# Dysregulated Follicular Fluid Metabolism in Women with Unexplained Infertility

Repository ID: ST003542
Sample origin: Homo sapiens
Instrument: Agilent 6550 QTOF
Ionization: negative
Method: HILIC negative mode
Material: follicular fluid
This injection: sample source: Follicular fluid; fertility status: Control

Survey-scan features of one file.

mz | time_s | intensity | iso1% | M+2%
504.986 | 1234 | 1.5e3 | - | -
668.994 | 1234 | 1.4e3 | - | -
672.994 | 1234 | 1.4e3 | - | -
450.975 | 1234 | 1.4e3 | - | -
576.989 | 1234 | 1.4e3 | - | -
636.993 | 1234 | 1.3e3 | - | -
440.974 | 1234 | 1.2e3 | - | -
606.994 | 1234 | 1.2e3 | - | -
616.992 | 1234 | 1.2e3 | - | -
748.999 | 1234 | 1.2e3 | - | -
608.990 | 1234 | 1.2e3 | - | -
594.986 | 1234 | 1.2e3 | - | -
454.985 | 1234 | 1.2e3 | - | -
622.989 | 1234 | 1.1e3 | - | -
734.997 | 1234 | 1.1e3 | - | -
582.985 | 1234 | 1.1e3 | - | -
570.988 | 1234 | 1.1e3 | - | -
807.005 | 1234 | 1.1e3 | - | -
664.994 | 1234 | 1.1e3 | - | -
791.000 | 1234 | 1.1e3 | - | -
500.978 | 1234 | 1.0e3 | - | -
736.990 | 1234 | 9.7e2 | - | -
873.002 | 1234 | 9.5e2 | - | -
682.994 | 1234 | 9.4e2 | - | -
955.009 | 1234 | 9.4e2 | - | -
632.986 | 1234 | 9.3e2 | - | -
842.015 | 1234 | 9.3e2 | - | -
518.985 | 1234 | 8.4e2 | - | -
452.987 | 1238 | 2.1e3 | - | -
502.985 | 1238 | 2.1e3 | - | -
420.984 | 1238 | 2.0e3 | - | -
432.983 | 1238 | 1.9e3 | - | -
430.988 | 1238 | 1.7e3 | - | -
484.990 | 1238 | 1.6e3 | - | -
356.975 | 1238 | 1.6e3 | - | -
486.992 | 1238 | 1.5e3 | - | -
480.982 | 1238 | 1.5e3 | - | -
448.983 | 1238 | 1.4e3 | - | -
446.991 | 1238 | 1.4e3 | - | -
718.998 | 1238 | 1.4e3 | - | -
544.989 | 1238 | 1.3e3 | - | -
845.003 | 1238 | 1.3e3 | - | -
552.989 | 1238 | 1.3e3 | - | -
765.005 | 1238 | 1.3e3 | - | -
737.001 | 1238 | 1.3e3 | - | -
558.991 | 1238 | 1.3e3 | - | -
556.988 | 1238 | 1.3e3 | - | -
580.988 | 1238 | 1.2e3 | - | -
592.993 | 1238 | 1.2e3 | - | -
630.991 | 1238 | 1.2e3 | - | -
722.990 | 1238 | 1.2e3 | - | -
840.999 | 1238 | 1.2e3 | - | -
512.982 | 1238 | 1.2e3 | - | -
810.997 | 1238 | 1.2e3 | 70 | -
687.001 | 1238 | 1.2e3 | - | -
777.004 | 1238 | 1.1e3 | - | -
927.013 | 1238 | 1.1e3 | - | -
859.008 | 1238 | 1.1e3 | - | -
530.989 | 1238 | 1.1e3 | - | -
626.987 | 1238 | 1.0e3 | - | -
772.005 | 1238 | 9.2e2 | - | -
309.045 | 1238 | 9.1e2 | - | -
458.986 | 1238 | 8.6e2 | - | -
482.981 | 1241 | 1.9e3 | - | -
400.980 | 1241 | 1.9e3 | - | -
496.991 | 1241 | 1.5e3 | - | -
444.987 | 1241 | 1.3e3 | - | -
676.993 | 1241 | 1.3e3 | 57 | -
404.988 | 1241 | 1.3e3 | - | -
835.003 | 1241 | 1.2e3 | - | -
723.001 | 1241 | 1.2e3 | - | -
588.993 | 1241 | 1.2e3 | - | -
793.000 | 1241 | 1.2e3 | 60 | -
476.988 | 1241 | 1.2e3 | - | -
704.997 | 1241 | 1.2e3 | - | -
442.988 | 1241 | 1.2e3 | - | -
775.002 | 1241 | 1.2e3 | - | -
817.003 | 1241 | 1.2e3 | - | -
809.005 | 1241 | 1.2e3 | - | -
831.007 | 1241 | 1.2e3 | - | -
508.996 | 1241 | 1.1e3 | - | -
494.989 | 1241 | 1.1e3 | - | -
586.991 | 1241 | 1.1e3 | - | -
783.004 | 1241 | 1.1e3 | - | -
648.995 | 1241 | 1.1e3 | - | -
474.990 | 1241 | 1.1e3 | - | -
460.984 | 1241 | 1.1e3 | - | -
554.989 | 1241 | 1.1e3 | - | -
650.997 | 1241 | 1.1e3 | - | -
618.995 | 1241 | 1.1e3 | - | -
700.997 | 1241 | 1.1e3 | - | -
733.000 | 1241 | 1.1e3 | - | -
378.981 | 1241 | 1.1e3 | - | -
416.990 | 1241 | 1.0e3 | - | -
506.988 | 1241 | 9.7e2 | - | -
550.987 | 1241 | 9.6e2 | - | -
304.979 | 1241 | 8.8e2 | - | -
385.127 | 1241 | 8.7e2 | - | -
542.194 | 1241 | 8.5e2 | - | -
414.990 | 1242 | 1.7e3 | - | -
320.990 | 1242 | 1.7e3 | - | -
366.980 | 1242 | 1.6e3 | - | -
434.991 | 1242 | 1.6e3 | - | -
514.984 | 1242 | 1.6e3 | - | -
720.996 | 1242 | 1.3e3 | - | -
466.990 | 1242 | 1.3e3 | - | -
813.004 | 1242 | 1.3e3 | - | -
690.996 | 1242 | 1.3e3 | - | -
236.976 | 1242 | 1.2e3 | - | -
640.996 | 1242 | 1.2e3 | - | -
728.994 | 1242 | 1.2e3 | - | -
516.986 | 1242 | 1.2e3 | - | -
787.003 | 1242 | 1.2e3 | - | -
478.992 | 1242 | 1.2e3 | - | -
286.973 | 1242 | 1.2e3 | - | -
488.981 | 1242 | 1.1e3 | - | -
694.996 | 1242 | 1.1e3 | - | -
126.026 | 1242 | 1.1e3 | - | -
696.989 | 1242 | 1.1e3 | - | -
747.002 | 1242 | 1.1e3 | - | -
394.990 | 1242 | 1.0e3 | - | -
934.015 | 1242 | 9.5e2 | - | -
424.992 | 1242 | 9.3e2 | - | -
382.987 | 1243 | 2.0e3 | - | -
348.985 | 1243 | 1.9e3 | - | -
331.088 | 1243 | 1.8e3 | - | -
278.982 | 1243 | 1.4e3 | - | -
688.997 | 1243 | 1.3e3 | - | -
330.986 | 1243 | 1.3e3 | - | -
833.006 | 1243 | 1.3e3 | - | -
779.003 | 1243 | 1.3e3 | - | -
560.993 | 1243 | 1.3e3 | - | -
680.995 | 1243 | 1.2e3 | - | -
643.001 | 1243 | 1.2e3 | - | -
394.985 | 1243 | 1.2e3 | - | -
638.991 | 1243 | 1.2e3 | - | -
576.995 | 1243 | 1.2e3 | - | -
614.990 | 1243 | 1.2e3 | - | -
572.991 | 1243 | 1.2e3 | - | -
658.992 | 1243 | 1.1e3 | - | -
670.998 | 1243 | 1.1e3 | - | -
757.002 | 1243 | 1.1e3 | - | -
823.005 | 1243 | 1.1e3 | - | -
781.004 | 1243 | 1.1e3 | - | -
365.989 | 1243 | 1.1e3 | - | -
805.004 | 1243 | 1.1e3 | - | -
536.989 | 1243 | 1.1e3 | - | -
714.996 | 1243 | 1.1e3 | - | -
426.988 | 1243 | 1.0e3 | - | -
538.988 | 1243 | 1.0e3 | - | -
322.988 | 1243 | 1.0e3 | - | -
600.993 | 1243 | 1.0e3 | - | -
456.986 | 1243 | 9.6e2 | - | -
848.008 | 1243 | 8.1e2 | - | -
352.990 | 1244 | 1.7e3 | - | -
528.991 | 1244 | 1.6e3 | - | -
328.979 | 1244 | 1.5e3 | - | -
340.979 | 1244 | 1.5e3 | - | -
306.977 | 1244 | 1.4e3 | - | -
752.996 | 1244 | 1.3e3 | - | -
598.997 | 1244 | 1.3e3 | - | -
692.996 | 1244 | 1.3e3 | - | -
380.985 | 1244 | 1.3e3 | - | -
739.000 | 1244 | 1.2e3 | - | -
773.000 | 1244 | 1.2e3 | - | -
863.007 | 1244 | 1.2e3 | 62 | -
526.990 | 1244 | 1.2e3 | - | -
760.995 | 1244 | 1.2e3 | - | -
412.987 | 1244 | 1.2e3 | - | -
759.009 | 1244 | 1.2e3 | - | -
843.004 | 1244 | 1.2e3 | - | -
392.986 | 1244 | 1.1e3 | - | -
646.993 | 1244 | 1.1e3 | - | -
401.123 | 1244 | 1.1e3 | - | -
662.996 | 1244 | 1.1e3 | - | -
540.989 | 1244 | 1.1e3 | - | -
312.985 | 1244 | 1.0e3 | - | -
542.993 | 1244 | 1.0e3 | - | -
568.997 | 1244 | 9.9e2 | - | -
354.988 | 1244 | 8.3e2 | - | -
306.980 | 1246 | 1.4e3 | - | -
316.980 | 1246 | 1.4e3 | - | -
706.998 | 1246 | 1.3e3 | - | -
284.976 | 1246 | 1.3e3 | - | -
727.003 | 1246 | 1.3e3 | - | -
839.005 | 1246 | 1.2e3 | - | -
510.991 | 1246 | 1.2e3 | - | -
548.996 | 1246 | 1.2e3 | - | -
620.993 | 1246 | 1.2e3 | - | -
574.995 | 1246 | 1.2e3 | - | -
811.004 | 1246 | 1.2e3 | - | -
821.013 | 1246 | 1.1e3 | - | -
334.986 | 1246 | 1.1e3 | - | -
153.988 | 1246 | 1.1e3 | - | -
450.982 | 1246 | 1.1e3 | - | -
848.914 | 1246 | 9.7e2 | - | -
558.191 | 1246 | 9.6e2 | - | -
878.014 | 1246 | 8.0e2 | - | -
338.982 | 1250 | 2.1e3 | - | -
266.982 | 1250 | 1.6e3 | - | -
282.991 | 1250 | 1.4e3 | - | -
280.984 | 1250 | 1.3e3 | - | -
703.006 | 1250 | 1.3e3 | - | -
819.007 | 1250 | 1.3e3 | - | -
899.012 | 1250 | 1.3e3 | - | -
935.011 | 1250 | 1.2e3 | - | -
298.989 | 1250 | 1.2e3 | - | -
745.002 | 1250 | 1.1e3 | - | -
951.013 | 1250 | 1.1e3 | 73 | 103
182.984 | 1250 | 1.1e3 | - | -
327.006 | 1250 | 1.0e3 | - | -
116.992 | 1250 | 1.0e3 | - | -
364.993 | 1250 | 9.8e2 | - | -
632.994 | 1250 | 9.4e2 | - | -
290.982 | 1252 | 1.4e3 | - | -
827.007 | 1252 | 1.3e3 | - | -
913.009 | 1252 | 1.2e3 | - | -
879.011 | 1252 | 1.2e3 | - | -
622.997 | 1252 | 1.2e3 | - | -
315.995 | 1252 | 1.2e3 | - | -
498.990 | 1252 | 1.1e3 | - | -
857.008 | 1252 | 1.1e3 | - | -
887.009 | 1252 | 1.1e3 | - | -
987.016 | 1252 | 1.1e3 | 68 | -
329.992 | 1252 | 1.1e3 | - | -
590.998 | 1252 | 1.1e3 | - | -
347.984 | 1252 | 1.1e3 | - | -
454.991 | 1252 | 1.1e3 | - | -
681.003 | 1252 | 1.1e3 | - | -
729.004 | 1252 | 1.0e3 | - | -
570.998 | 1252 | 9.9e2 | - | -
873.014 | 1252 | 9.8e2 | - | -
586.998 | 1252 | 9.6e2 | - | -
838.010 | 1252 | 7.7e2 | - | -
105.957 | 1253 | 2.0e3 | - | -
314.993 | 1253 | 1.5e3 | - | -
889.012 | 1253 | 1.3e3 | - | -
939.014 | 1253 | 1.2e3 | - | -
895.012 | 1253 | 1.2e3 | - | -
740.996 | 1253 | 1.2e3 | - | -
524.992 | 1253 | 1.2e3 | - | -
639.002 | 1253 | 1.2e3 | - | -
901.009 | 1253 | 1.2e3 | - | -
785.004 | 1253 | 1.2e3 | - | -
829.002 | 1253 | 1.1e3 | - | -
398.989 | 1253 | 1.1e3 | - | -
769.005 | 1253 | 1.1e3 | - | -
594.996 | 1253 | 1.1e3 | - | -
931.014 | 1253 | 1.1e3 | - | -
470.989 | 1253 | 9.9e2 | - | -
554.997 | 1253 | 9.8e2 | - | -
472.987 | 1253 | 9.3e2 | - | -
508.989 | 1253 | 9.2e2 | - | -
500.985 | 1253 | 9.1e2 | - | -
974.022 | 1253 | 8.8e2 | - | -
353.129 | 1253 | 8.3e2 | - | -
976.021 | 1253 | 7.9e2 | - | -
148.948 | 1254 | 1.9e3 | - | -
234.978 | 1254 | 1.7e3 | - | -
977.011 | 1254 | 1.4e3 | - | -
161.005 | 1254 | 1.4e3 | - | -
849.003 | 1254 | 1.3e3 | - | -
995.020 | 1254 | 1.3e3 | - | -
891.014 | 1254 | 1.3e3 | - | -
682.930 | 1254 | 1.3e3 | - | -
825.004 | 1254 | 1.3e3 | - | -
997.019 | 1254 | 1.2e3 | 63 | 100
963.015 | 1254 | 1.2e3 | - | -
867.008 | 1254 | 1.2e3 | - | -
871.008 | 1254 | 1.2e3 | - | -
750.999 | 1254 | 1.2e3 | - | -
979.019 | 1254 | 1.2e3 | - | -
917.010 | 1254 | 1.2e3 | - | -
106.001 | 1254 | 1.1e3 | - | -
564.989 | 1254 | 1.1e3 | - | -
719.002 | 1254 | 1.0e3 | - | -
428.117 | 1254 | 1.0e3 | - | -
608.999 | 1254 | 9.8e2 | - | -
448.991 | 1254 | 8.5e2 | - | -
542.195 | 1254 | 8.1e2 | - | -
468.990 | 1254 | 7.6e2 | - | -
206.984 | 1256 | 1.8e3 | - | -
250.989 | 1256 | 1.8e3 | - | -
218.982 | 1256 | 1.5e3 | - | -
215.027 | 1256 | 1.5e3 | - | -
947.014 | 1256 | 1.4e3 | - | -
925.013 | 1256 | 1.3e3 | - | -
877.010 | 1256 | 1.3e3 | - | -
959.014 | 1256 | 1.2e3 | - | -
929.015 | 1256 | 1.2e3 | - | -
905.012 | 1256 | 1.2e3 | - | -
955.015 | 1256 | 1.2e3 | 69 | 101
903.009 | 1256 | 1.2e3 | - | -
981.016 | 1256 | 1.2e3 | - | -
915.014 | 1256 | 1.2e3 | - | -
795.002 | 1256 | 1.2e3 | - | -
432.989 | 1256 | 1.1e3 | - | -
855.005 | 1256 | 1.1e3 | - | -
869.007 | 1256 | 1.1e3 | - | -
861.011 | 1256 | 1.1e3 | - | -
909.009 | 1256 | 1.1e3 | - | -
636.999 | 1256 | 1.1e3 | - | -
873.005 | 1256 | 1.1e3 | - | -
378.988 | 1256 | 8.8e2 | - | -
582.994 | 1256 | 8.4e2 | - | -
235.095 | 1260 | 1.6e3 | - | -
965.014 | 1260 | 1.3e3 | 67 | -
941.014 | 1260 | 1.2e3 | - | -
969.018 | 1260 | 1.2e3 | - | -
911.014 | 1260 | 1.2e3 | 65 | -
883.007 | 1260 | 1.2e3 | - | -
933.009 | 1260 | 1.1e3 | - | -
989.010 | 1260 | 1.1e3 | - | -
943.016 | 1260 | 1.1e3 | - | -
356.982 | 1260 | 9.8e2 | - | -
972.017 | 1260 | 8.6e2 | - | -
221.079 | 1263 | 1.7e3 | - | -
700.897 | 1263 | 1.2e3 | - | -
422.984 | 1263 | 9.7e2 | - | -
236.099 | 1263 | 9.3e2 | - | -
348.861 | 1264 | 2.1e3 | - | -
694.947 | 1270 | 1.3e3 | - | -
366.932 | 1270 | 9.8e2 | - | -
744.944 | 1270 | 9.6e2 | - | -
562.862 | 1272 | 1.7e3 | - | -
534.914 | 1272 | 8.6e2 | - | -
443.163 | 1272 | 8.2e2 | - | -
780.999 | 1272 | 7.6e2 | - | -
528.212 | 1272 | 6.9e2 | - | -
530.965 | 1273 | 1.1e3 | - | -
725.004 | 1273 | 7.3e2 | - | -
480.965 | 1274 | 1.3e3 | - | -
171.012 | 1274 | 8.1e2 | - | -
502.199 | 1275 | 1.0e3 | - | -
644.951 | 1275 | 9.2e2 | - | -
479.346 | 1278 | 1.7e3 | - | -
493.361 | 1278 | 1.5e3 | - | -
283.103 | 1278 | 1.0e3 | - | -
937.019 | 1278 | 9.6e2 | - | -
544.981 | 1278 | 9.1e2 | - | -
843.012 | 1278 | 8.9e2 | - | -
217.022 | 1278 | 8.1e2 | - | -
529.293 | 1282 | 1.8e3 | - | -
380.976 | 1282 | 1.5e3 | - | -
467.299 | 1282 | 1.4e3 | - | -
935.023 | 1282 | 1.1e3 | - | -
216.986 | 1282 | 1.1e3 | - | -
298.991 | 1282 | 1.1e3 | - | -
957.020 | 1282 | 1.1e3 | - | -
228.986 | 1282 | 1.0e3 | - | -
849.009 | 1282 | 9.8e2 | - | -
332.993 | 1282 | 9.7e2 | - | -
813.017 | 1282 | 9.3e2 | - | -
678.998 | 1282 | 8.7e2 | - | -
733.008 | 1282 | 8.7e2 | - | -
428.989 | 1282 | 8.6e2 | - | -
665.001 | 1282 | 8.2e2 | - | -
576.997 | 1282 | 7.9e2 | - | -
192.984 | 1286 | 2.1e3 | - | -
523.248 | 1286 | 1.2e3 | - | -
208.980 | 1286 | 1.1e3 | - | -
286.987 | 1286 | 1.0e3 | - | -
254.984 | 1286 | 9.7e2 | - | -
873.017 | 1286 | 9.3e2 | - | -
835.016 | 1286 | 9.3e2 | - | -
338.989 | 1286 | 9.2e2 | - | -
308.993 | 1286 | 9.1e2 | - | -
621.006 | 1286 | 9.1e2 | - | -
485.175 | 1286 | 9.0e2 | - | -
240.985 | 1286 | 8.8e2 | - | -
797.014 | 1286 | 8.7e2 | - | -
747.011 | 1286 | 8.4e2 | - | -
415.127 | 1286 | 8.3e2 | - | -
440.997 | 1286 | 8.2e2 | - | -
851.018 | 1286 | 7.9e2 | - | -
462.992 | 1286 | 7.0e2 | - | -
411.151 | 1288 | 2.1e3 | - | -
168.986 | 1288 | 1.4e3 | - | -
162.996 | 1288 | 1.4e3 | - | -
350.988 | 1288 | 1.1e3 | - | -
253.014 | 1288 | 1.1e3 | - | -
431.163 | 1288 | 1.1e3 | - | -
188.993 | 1288 | 1.1e3 | - | -
455.174 | 1288 | 1.1e3 | - | -
372.114 | 1288 | 1.1e3 | - | -
457.106 | 1288 | 1.0e3 | - | -
548.994 | 1288 | 9.0e2 | - | -
224.992 | 1288 | 8.8e2 | - | -
602.999 | 1288 | 8.7e2 | - | -
600.995 | 1288 | 8.6e2 | - | -
539.000 | 1288 | 8.3e2 | - | -
749.012 | 1288 | 8.3e2 | - | -
404.995 | 1288 | 8.2e2 | - | -
512.990 | 1288 | 7.8e2 | - | -
707.009 | 1288 | 7.5e2 | - | -
204.986 | 1292 | 1.6e3 | - | -
194.986 | 1292 | 1.6e3 | - | -
279.156 | 1292 | 1.5e3 | - | -
327.004 | 1292 | 1.3e3 | - | -
154.989 | 1292 | 1.3e3 | - | -
